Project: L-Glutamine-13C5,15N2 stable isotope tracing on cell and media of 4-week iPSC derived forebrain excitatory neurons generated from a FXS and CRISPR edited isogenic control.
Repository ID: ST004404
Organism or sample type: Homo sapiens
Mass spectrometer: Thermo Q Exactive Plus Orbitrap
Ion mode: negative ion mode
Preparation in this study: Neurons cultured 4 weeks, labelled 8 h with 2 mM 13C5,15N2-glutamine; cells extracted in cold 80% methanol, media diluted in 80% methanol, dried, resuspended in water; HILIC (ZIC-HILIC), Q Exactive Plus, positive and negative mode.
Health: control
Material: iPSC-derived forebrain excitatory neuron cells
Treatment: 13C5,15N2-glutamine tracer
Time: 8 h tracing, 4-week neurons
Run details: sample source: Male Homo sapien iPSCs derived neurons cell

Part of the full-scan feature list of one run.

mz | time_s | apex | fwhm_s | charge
282.135 | 285 | 2.7e6 | 17 | 1
206.082 | 285 | 2.7e6 | 17 | 1
147.044 | 285 | 8.1e5 | 7 | -
680.156 | 288 | 2.0e6 | 9 | 1
134.046 | 288 | 1.1e6 | 10 | -
655.178 | 288 | 5.3e6 | 12 | 1
164.071 | 290 | 2.3e7 | 14 | 1
132.056 | 290 | 2.9e6 | 6 | -
89.023 | 290 | 9.5e5 | 6 | -
267.066 | 294 | 5.0e6 | 27 | 1
202.108 | 294 | 3.6e6 | 20 | 1
657.099 | 297 | 1.4e7 | 19 | 1
622.197 | 297 | 3.3e6 | 20 | 1
330.050 | 297 | 2.7e6 | 17 | -
328.046 | 298 | 1.9e8 | 17 | -
83.024 | 298 | 4.0e6 | 4 | -
92.024 | 298 | 1.6e6 | 6 | -
136.051 | 298 | 1.3e6 | 6 | -
90.008 | 298 | 1.2e6 | 6 | -
93.008 | 298 | 9.9e5 | 6 | -
108.019 | 298 | 8.3e5 | 6 | -
248.150 | 299 | 2.4e6 | 21 | -
329.049 | 300 | 1.9e7 | 17 | -
292.141 | 301 | 2.5e7 | 24 | 1
134.046 | 301 | 1.9e6 | 16 | 1
114.055 | 301 | 1.4e6 | 14 | -
328.029 | 301 | 1.4e6 | 16 | -
621.194 | 301 | 1.2e7 | 20 | -
172.097 | 302 | 5.1e6 | 24 | -
132.056 | 304 | 2.8e6 | 6 | -
92.024 | 304 | 1.4e6 | 6 | -
124.051 | 304 | 8.9e5 | 24 | -
94.979 | 305 | 3.3e6 | 13 | -
150.066 | 305 | 1.0e6 | 14 | -
390.158 | 305 | 2.4e6 | 11 | 1
89.023 | 307 | 3.6e7 | 10 | 1
134.046 | 308 | 1.6e6 | 17 | -
114.055 | 309 | 1.5e6 | 17 | -
83.024 | 311 | 3.0e6 | 16 | -
251.071 | 311 | 2.1e6 | 15 | -
92.024 | 311 | 1.0e6 | 6 | -
89.023 | 312 | 2.8e7 | 7 | -
355.136 | 315 | 3.5e6 | 7 | 1
130.040 | 315 | 1.3e6 | 4 | -
109.040 | 317 | 3.8e6 | 31 | -
132.056 | 317 | 3.2e6 | 16 | -
145.051 | 317 | 3.1e6 | 23 | 1
131.035 | 317 | 1.8e6 | 27 | -
148.051 | 317 | 1.7e6 | 27 | -
118.040 | 317 | 1.4e6 | 24 | -
134.035 | 317 | 1.3e6 | 23 | -
136.051 | 317 | 1.2e6 | 17 | -
130.086 | 318 | 4.7e7 | 17 | 1
94.979 | 318 | 3.6e6 | 13 | -
131.083 | 318 | 9.7e5 | 13 | 1
530.240 | 319 | 2.2e6 | 7 | 1
497.173 | 321 | 1.9e6 | 40 | -
130.040 | 322 | 1.2e6 | 10 | -
81.044 | 322 | 1.0e6 | 20 | -
79.955 | 324 | 8.9e5 | 6 | -
132.056 | 326 | 3.4e6 | 6 | -
114.055 | 326 | 1.5e6 | 6 | -
259.074 | 326 | 9.8e5 | 29 | -
106.040 | 328 | 1.7e7 | 17 | -
107.035 | 328 | 7.8e6 | 7 | 1
109.039 | 328 | 4.9e6 | 11 | -
145.051 | 328 | 3.0e6 | 11 | -
91.029 | 328 | 2.7e6 | 34 | -
105.045 | 328 | 1.6e6 | 11 | -
134.035 | 328 | 1.6e6 | 7 | -
122.975 | 328 | 1.5e6 | 8 | -
90.008 | 328 | 1.4e6 | 6 | -
122.035 | 328 | 1.3e6 | 31 | -
136.051 | 328 | 1.2e6 | 11 | -
186.078 | 328 | 1.0e6 | 33 | -
147.067 | 328 | 8.6e5 | 33 | -
189.078 | 328 | 8.3e5 | 28 | -
172.062 | 328 | 7.9e5 | 11 | -
83.024 | 329 | 2.9e6 | 14 | -
79.955 | 331 | 6.3e6 | 7 | -
237.075 | 332 | 2.7e6 | 14 | -
713.290 | 332 | 1.1e6 | 13 | -
235.076 | 333 | 4.8e6 | 3 | -
132.056 | 333 | 3.6e6 | 10 | -
237.091 | 335 | 1.0e9 | 15 | 1
475.191 | 335 | 1.1e8 | 13 | 1
134.048 | 335 | 1.3e7 | 15 | -
128.034 | 335 | 1.7e6 | 20 | -
238.090 | 335 | 5.1e6 | 15 | -
130.086 | 336 | 4.4e7 | 13 | 1
235.076 | 337 | 3.0e6 | 8 | -
94.979 | 338 | 4.3e6 | 21 | -
116.070 | 338 | 2.4e6 | 8 | -
236.971 | 338 | 1.1e6 | 8 | -
114.055 | 339 | 1.6e6 | 6 | -
148.043 | 339 | 1.3e6 | 6 | -
131.083 | 339 | 9.8e5 | 8 | -
80.964 | 339 | 8.3e5 | 13 | -
132.056 | 340 | 6.0e6 | 4 | -
122.975 | 340 | 3.7e6 | 7 | -
